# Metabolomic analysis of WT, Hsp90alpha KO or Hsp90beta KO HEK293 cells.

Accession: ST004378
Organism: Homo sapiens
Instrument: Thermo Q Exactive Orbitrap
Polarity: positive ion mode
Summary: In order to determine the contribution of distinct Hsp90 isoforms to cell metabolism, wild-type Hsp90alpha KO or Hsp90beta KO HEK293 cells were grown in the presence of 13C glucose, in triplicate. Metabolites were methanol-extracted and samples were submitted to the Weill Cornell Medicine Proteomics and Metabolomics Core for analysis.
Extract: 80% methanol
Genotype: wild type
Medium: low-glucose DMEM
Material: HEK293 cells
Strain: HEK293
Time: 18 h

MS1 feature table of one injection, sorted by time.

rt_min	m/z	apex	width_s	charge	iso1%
12.78	277.050	9.6e4	15	-	-
12.78	226.029	9.3e4	14	-	-
12.78	224.022	6.9e4	12	-	-
12.78	414.896	6.1e4	38	-	-
12.78	244.039	5.6e4	12	-	-
12.78	373.154	5.5e4	16	-	-
12.78	275.043	5.2e4	15	-	-
12.78	323.078	4.9e4	25	-	-
12.78	318.046	4.5e4	14	-	-
12.78	221.012	4.4e4	12	-	-
12.78	279.057	3.1e4	11	-	-
12.82	377.166	5.8e4	12	-	-
12.84	273.037	3.6e5	14	1	10
12.84	391.182	7.6e4	14	-	-
12.84	183.975	7.4e4	32	-	-
12.86	291.047	1.9e5	12	-	-
12.86	313.029	1.6e5	14	-	-
12.86	416.872	1.4e5	31	-	-
12.86	426.090	1.3e5	14	-	-
12.86	427.095	1.0e5	16	-	-
12.86	380.112	6.5e4	14	-	-
12.86	308.075	5.6e4	15	-	-
12.86	234.077	4.7e4	27	-	-
12.86	290.063	3.8e4	12	-	-
12.88	308.072	4.9e4	29	-	-
12.88	438.855	3.2e4	19	-	-
12.90	292.102	2.0e5	11	1	16
12.90	192.077	8.7e4	12	-	-
12.90	505.040	6.7e4	16	-	-
12.90	262.907	6.2e4	22	-	-
12.90	205.155	5.9e4	20	-	-
12.90	320.146	5.8e4	12	-	-
12.90	304.032	5.5e4	29	-	-
12.90	410.012	3.5e4	12	-	-
12.92	338.115	3.6e5	11	1	10
12.92	330.072	2.2e5	24	-	-
12.92	500.023	1.6e5	17	-	-
12.92	332.095	1.5e5	11	1	22
12.92	206.055	1.1e5	29	-	-
12.92	229.980	3.6e4	7	-	-
12.92	314.126	3.3e4	10	-	-
12.92	154.061	3.2e4	44	-	-
12.92	525.874	3.2e4	7	-	-
12.92	390.036	3.1e4	10	-	-
12.94	207.998	3.8e5	12	-	-
12.94	388.030	1.9e5	12	-	-
12.94	302.117	1.1e5	14	-	-
12.94	440.143	1.1e5	19	-	-
12.94	88.039	9.4e4	12	-	-
12.94	211.008	8.5e4	12	-	-
12.94	482.996	5.9e4	16	-	-
12.94	338.901	5.1e4	25	-	-
12.94	311.074	4.6e4	22	-	-
12.94	504.978	3.9e4	11	-	-
12.94	503.890	3.7e4	10	-	-
12.94	393.047	3.7e4	11	-	-
12.96	437.133	6.5e4	22	-	-
12.96	296.097	4.8e4	14	-	-
12.96	459.172	4.1e4	12	-	-
12.96	305.080	3.5e4	14	-	-
12.96	297.119	3.3e4	10	-	-
12.98	165.113	4.1e4	239	-	-
12.98	120.056	4.0e4	212	-	-
12.98	501.026	3.5e4	14	-	-
12.98	130.155	3.2e4	36	-	-
12.98	159.076	3.1e4	252	-	-
13.00	360.140	6.4e4	16	-	-
13.00	343.040	4.9e4	15	-	-
13.00	395.123	2.9e4	7	-	-
13.02	309.165	1.2e5	17	-	-
13.02	171.005	8.7e4	10	-	-
13.02	185.128	6.5e4	27	-	-
13.02	192.987	4.9e4	6	-	-
13.05	275.063	6.5e4	12	-	-
13.05	595.064	5.8e4	12	-	-
13.05	359.139	5.6e4	12	-	-
13.05	315.186	5.4e4	20	-	-
13.05	693.011	4.7e4	11	-	-
13.05	346.124	4.4e4	17	-	-
13.05	386.047	3.0e4	5	-	-
13.05	353.119	2.9e4	11	-	-
13.07	369.249	3.9e5	25	-	-
13.07	303.047	1.9e5	17	1	10
13.07	370.085	4.8e4	14	-	-
13.07	184.081	3.7e4	22	-	-
13.07	323.090	3.6e4	12	-	-
13.07	351.068	3.3e4	15	-	-
13.07	272.053	3.1e4	11	-	-
13.07	294.128	3.0e4	36	-	-
13.07	333.058	2.9e4	9	-	-
13.09	321.058	1.1e5	14	-	-
13.09	408.106	7.0e4	16	-	-
13.09	741.903	4.8e4	26	-	-
13.09	600.081	4.6e4	20	-	-
13.09	368.103	3.7e4	23	-	-
13.09	532.995	3.4e4	30	-	-
13.09	815.085	3.3e4	18	-	-
13.11	364.065	3.9e5	15	1	14
13.11	367.075	8.0e4	14	-	-
13.11	152.056	7.8e4	14	-	-
13.11	703.956	5.4e4	20	-	-
13.11	727.923	3.1e4	11	-	-
13.11	823.904	2.9e4	5	-	-
13.13	369.082	2.4e5	14	-	-
13.13	102.124	5.5e4	29	-	-
13.13	366.096	4.1e4	10	-	-
13.13	368.078	3.8e4	12	-	-
13.13	279.005	3.7e4	23	-	-
13.13	606.983	3.6e4	26	-	-
13.13	326.100	3.6e4	7	-	-
13.13	691.068	3.4e4	20	-	-
13.13	143.118	3.3e4	309	-	-
13.15	194.084	1.1e5	66	-	-
13.15	725.925	1.0e5	22	-	-
13.15	370.253	8.5e4	22	-	-
13.15	610.996	6.0e4	17	-	-
13.15	578.098	4.4e4	13	-	-
13.15	632.965	4.3e4	21	-	-
13.15	237.196	3.5e4	257	-	-
13.15	127.039	3.3e4	20	-	-
13.15	321.129	2.9e4	25	-	-
13.15	182.092	2.9e4	54	-	-
13.17	284.083	1.9e5	15	-	-
13.17	576.015	1.6e5	17	1	29
13.17	538.083	7.9e4	15	-	-
13.17	528.039	7.7e4	16	-	-
13.17	335.634	4.3e4	23	-	-
13.17	575.011	3.9e4	15	-	-
13.17	225.015	3.3e4	10	-	-
13.19	589.105	2.9e5	15	-	-
13.19	584.088	2.6e5	15	1	20
13.19	592.115	2.5e5	15	-	-
13.19	605.979	2.5e5	21	-	-
13.19	529.970	2.3e5	12	1	30
13.19	593.118	2.1e5	15	1	57
13.19	627.947	1.9e5	18	1	24
13.19	267.057	1.6e5	15	-	-
13.19	206.077	1.5e5	25	-	-
13.19	140.002	1.3e5	20	-	-
13.19	546.998	1.1e5	17	1	26
13.19	586.976	1.0e5	16	-	-
13.19	249.046	9.8e4	15	-	-
13.19	200.023	8.8e4	20	-	-
13.19	231.036	8.5e4	15	-	-
13.19	126.998	7.2e4	13	-	-
13.19	218.984	6.2e4	20	-	-
13.19	133.059	5.7e4	15	-	-
13.19	202.122	5.2e4	335	-	-
13.19	71.727	4.2e4	18	-	-
13.19	573.081	4.0e4	16	-	-
13.19	322.089	3.8e4	11	-	-
13.19	139.018	3.8e4	13	-	-
13.19	628.001	3.3e4	9	-	-
13.19	730.941	3.2e4	13	-	-
13.19	591.993	3.2e4	13	-	-
13.19	263.027	2.9e4	20	-	-
13.21	530.045	2.1e5	17	1	18
13.21	261.037	1.5e5	22	-	-
13.21	587.098	1.4e5	15	1	52
13.21	357.249	1.2e5	22	-	-
13.21	586.094	1.0e5	15	-	-
13.21	260.010	5.8e4	20	-	-
13.21	324.139	5.8e4	17	-	-
13.21	774.052	5.3e4	12	-	-
13.21	318.040	4.3e4	13	-	-
13.21	631.019	4.2e4	11	-	-
13.21	130.164	3.8e4	86	-	-
13.21	671.058	3.3e4	17	-	-
13.21	768.031	3.3e4	12	-	-
13.23	241.049	2.4e5	20	-	-
13.23	278.063	1.3e5	17	-	-
13.23	508.033	7.3e4	13	-	-
13.23	534.986	6.4e4	11	-	-
13.23	199.039	5.3e4	21	-	-
13.23	589.992	4.6e4	17	-	-
13.23	643.926	4.4e4	18	-	-
13.23	167.048	4.1e4	33	-	-
13.23	179.128	3.6e4	38	-	-
13.23	578.014	2.9e4	13	-	-
13.23	684.952	2.9e4	16	-	-
13.25	165.051	2.8e5	26	-	-
13.25	102.124	6.4e4	12	-	-
13.25	130.154	4.3e4	71	-	-
13.25	508.053	4.0e4	17	-	-
13.25	130.163	4.0e4	95	-	-
13.25	529.042	3.3e4	15	-	-
13.27	333.057	3.6e4	7	-	-
13.27	343.233	3.6e4	16	-	-
13.29	279.109	5.8e4	27	-	-
13.29	337.090	5.4e4	17	-	-
13.29	531.992	4.4e4	31	-	-
13.29	155.118	4.1e4	116	-	-
13.29	169.133	3.9e4	97	-	-
13.29	314.100	3.7e4	25	-	-
13.29	184.081	3.5e4	24	-	-
13.29	142.134	2.9e4	175	-	-
13.31	535.003	9.6e4	28	-	-
13.31	97.028	3.0e4	7	-	-
13.33	364.101	5.1e4	16	-	-
13.33	195.977	5.0e4	17	-	-
13.35	917.020	1.5e5	15	1	29
13.35	912.004	1.3e5	14	1	29
13.35	933.983	3.2e4	12	-	-
13.37	408.019	2.8e5	17	-	-
13.37	426.049	2.7e5	15	-	-
13.37	409.022	1.3e5	17	-	-
13.37	248.097	3.5e4	38	-	-
13.37	102.045	3.5e4	15	-	-
13.39	744.081	2.2e5	16	1	27
13.39	831.053	4.1e4	10	-	-
13.39	758.220	3.5e4	309	-	-
13.41	502.986	6.6e4	14	-	-
13.41	430.001	6.2e4	12	1	40
13.41	749.099	4.0e4	11	-	-
13.41	814.027	4.0e4	10	-	-
13.43	426.991	1.9e5	14	-	-
13.43	428.997	6.2e4	15	-	-
13.46	432.007	1.7e5	14	-	-
13.46	134.045	1.1e5	11	-	-
13.46	645.130	8.7e4	15	1	28
13.46	362.062	6.3e4	20	-	-
13.48	247.093	2.7e5	42	-	-
13.48	177.050	1.4e5	10	-	-
13.50	199.032	3.5e4	10	-	-
13.52	263.087	6.7e4	11	-	-
13.52	375.114	4.6e4	14	-	-
13.54	176.037	9.5e4	16	-	-
13.54	299.006	3.2e4	27	-	-
13.56	351.150	1.2e5	15	1	16
13.56	348.140	6.6e4	15	-	-
13.56	143.081	6.4e4	329	-	-
13.58	179.048	2.3e5	17	-	-
13.58	243.157	1.6e5	19	-	-
13.60	274.014	1.6e5	20	-	-
13.60	252.110	6.3e4	41	-	-
13.60	291.532	3.8e4	25	-	-
13.60	165.066	3.2e4	275	-	-
13.62	277.024	3.2e5	20	-	-
13.62	407.035	1.5e5	19	1	42
13.62	484.116	3.9e4	29	-	-
13.62	889.175	3.9e4	11	-	-
13.62	184.082	3.5e4	19	-	-
13.62	735.093	3.0e4	29	-	-
13.64	191.139	5.2e4	12	-	-
13.64	243.659	3.8e4	17	-	-
13.66	292.009	2.2e5	20	-	-
13.66	153.287	4.3e4	15	-	-
13.66	262.050	3.9e4	17	-	-
13.66	458.702	3.8e4	16	-	-
13.66	329.159	3.4e4	105	-	-
13.66	669.078	3.4e4	22	-	-
13.66	175.119	3.4e4	24	-	-
13.66	968.223	3.3e4	12	2	87
13.68	636.143	1.8e5	26	1	43
13.68	192.050	6.2e4	15	-	-
13.68	102.124	6.0e4	53	-	-
13.68	711.135	5.0e4	19	-	-
13.68	130.154	4.1e4	43	-	-
13.68	328.019	3.8e4	20	-	-
13.70	273.998	4.0e4	15	-	-
13.70	759.221	3.0e4	134	-	-
13.75	426.007	1.1e5	25	-	-
13.79	657.122	5.2e4	24	-	-
13.79	512.164	4.3e4	16	-	-
13.81	395.086	3.1e5	15	1	11
13.81	308.038	7.2e4	15	-	-
13.83	556.137	4.1e4	18	-	-
13.83	304.024	3.5e4	10	-	-
13.85	339.052	4.8e4	20	-	-
13.87	270.058	9.0e4	19	-	-
13.87	184.060	3.5e4	46	-	-
13.89	190.010	5.5e4	20	-	-
13.89	172.060	4.4e4	14	-	-
13.89	211.992	3.8e4	16	-	-
13.89	187.000	3.5e4	18	-	-
13.93	238.038	2.5e5	15	1	9
13.93	542.128	2.9e4	9	-	-
13.95	708.114	3.0e4	11	-	-
13.98	590.089	1.1e5	16	1	23
13.98	299.085	9.7e4	16	-	-
13.98	408.161	8.4e4	15	-	-
13.98	467.996	6.7e4	19	-	-
13.98	612.181	5.9e4	14	-	-
13.98	812.093	3.8e4	13	-	-
13.98	424.155	3.3e4	13	-	-
14.00	259.092	2.0e5	14	1	15
14.00	581.193	1.4e5	10	1	26
14.00	447.038	1.4e5	18	-	-
14.00	287.087	1.1e5	15	-	-
14.00	626.214	8.1e4	10	1	27
14.00	349.061	7.2e4	15	-	-
14.00	488.163	7.0e4	14	-	-
14.00	596.109	6.1e4	16	-	-
14.00	350.155	6.0e4	15	-	-
14.00	158.045	5.1e4	16	-	-
14.00	653.152	5.0e4	13	-	-
14.00	917.248	4.8e4	14	1	49
14.00	442.146	4.7e4	15	-	-
14.00	189.135	4.5e4	26	-	-
14.00	257.180	4.5e4	30	-	-
14.00	320.108	3.6e4	18	-	-
14.00	595.105	3.3e4	18	-	-
14.00	269.076	3.2e4	11	-	-
14.00	575.046	3.0e4	13	-	-
14.02	322.124	5.0e4	13	-	-
14.02	241.081	4.4e4	15	-	-
14.02	510.145	3.0e4	11	-	-
14.04	609.188	1.6e5	11	1	31
14.04	343.053	1.1e5	15	-	-
14.04	452.151	7.7e4	14	-	-
14.04	305.079	4.2e4	15	-	-
14.06	437.187	1.5e5	14	-	-
14.08	115.087	2.6e5	32	-	-
14.08	364.049	1.5e5	32	-	-
14.10	567.177	2.4e5	13	1	25
14.12	589.159	8.5e4	11	-	-
14.12	358.029	6.8e4	32	-	-
14.14	155.079	6.8e4	18	-	-
14.14	240.925	5.9e4	29	-	-
14.14	117.074	3.6e4	24	-	-
14.16	142.948	1.8e5	30	-	-
14.16	355.018	8.3e4	16	-	-
14.16	307.051	3.8e4	11	-	-
14.16	286.103	3.5e4	15	-	-
14.16	369.005	3.4e4	32	-	-
14.19	161.128	2.2e5	22	1	8
14.19	330.073	1.2e5	34	-	-
14.19	183.974	5.8e4	29	-	-
14.19	525.167	3.5e4	10	-	-
14.21	164.930	3.5e4	21	-	-
14.23	206.055	5.1e4	34	-	-
14.23	640.045	4.5e4	18	-	-
14.23	416.872	3.8e4	34	-	-
14.25	134.045	6.1e4	25	-	-
14.25	553.162	5.1e4	15	-	-
14.25	391.012	3.4e4	8	-	-
14.27	612.127	8.1e4	16	1	24
14.27	291.082	5.7e4	15	-	-
14.33	249.079	5.3e4	19	-	-
14.33	183.965	5.3e4	16	-	-
14.33	378.057	4.8e4	22	-	-
14.33	231.061	3.9e4	14	-	-
14.36	142.938	8.7e4	14	-	-
14.36	781.231	8.2e4	21	-	-
14.36	471.030	4.5e4	23	-	-
14.36	711.126	4.1e4	14	-	-
14.36	733.039	3.8e4	11	-	-
14.38	466.013	6.7e4	21	-	-
14.38	278.069	4.2e4	15	-	-
14.38	383.122	3.8e4	18	-	-
14.40	133.028	5.0e4	10	-	-
14.40	137.983	4.1e4	11	-	-
14.40	775.211	3.7e4	21	-	-
14.40	248.021	2.9e4	8	-	-
14.42	356.075	3.4e5	24	1	12
14.42	447.041	1.4e5	21	-	-
14.42	152.056	5.3e4	21	-	-
14.42	223.058	3.8e4	42	-	-
14.42	746.097	3.7e4	24	-	-
14.42	299.013	3.3e4	43	-	-
14.42	282.048	3.1e4	33	-	-
14.44	448.044	7.0e4	20	-	-
14.44	305.034	6.1e4	38	-	-
14.44	782.234	3.1e4	20	-	-
14.46	259.021	6.5e4	29	-	-
14.46	294.058	4.7e4	20	-	-
14.46	606.084	4.1e4	16	-	-
14.46	611.100	3.3e4	16	-	-
14.48	283.052	1.5e5	25	-	-
14.48	265.041	1.3e5	24	-	-
14.48	300.078	8.8e4	24	-	-
14.48	130.155	3.3e4	27	-	-
14.50	488.989	1.3e5	19	-	-
14.50	612.104	9.4e4	19	1	21
14.50	552.988	9.3e4	20	1	24
14.50	277.031	8.1e4	24	-	-
14.50	617.120	6.3e4	18	-	-
14.50	528.987	5.0e4	19	-	-
14.50	933.015	3.9e4	15	-	-
14.50	340.037	3.5e4	18	-	-
14.50	519.028	3.0e4	20	-	-
14.50	614.110	2.9e4	16	-	-
14.52	547.971	1.0e5	19	1	33
14.52	508.964	1.0e5	27	-	-
14.52	264.053	6.9e4	23	1	28
14.52	990.985	4.2e4	14	-	-
14.52	604.995	4.2e4	27	-	-
14.52	549.978	3.9e4	14	-	-
14.54	343.047	9.1e4	18	-	-
14.54	509.968	8.2e4	27	-	-
14.54	523.971	6.0e4	20	-	-
14.54	599.979	5.4e4	23	-	-
14.57	506.958	3.3e5	25	1	16
14.57	511.975	2.8e5	27	1	11
14.57	487.985	2.5e5	23	-	-
14.57	246.181	9.2e4	19	-	-
14.57	563.948	5.8e4	18	-	-
14.57	144.102	5.0e4	295	-	-
14.57	510.971	4.9e4	25	-	-
14.57	568.966	4.3e4	19	-	-
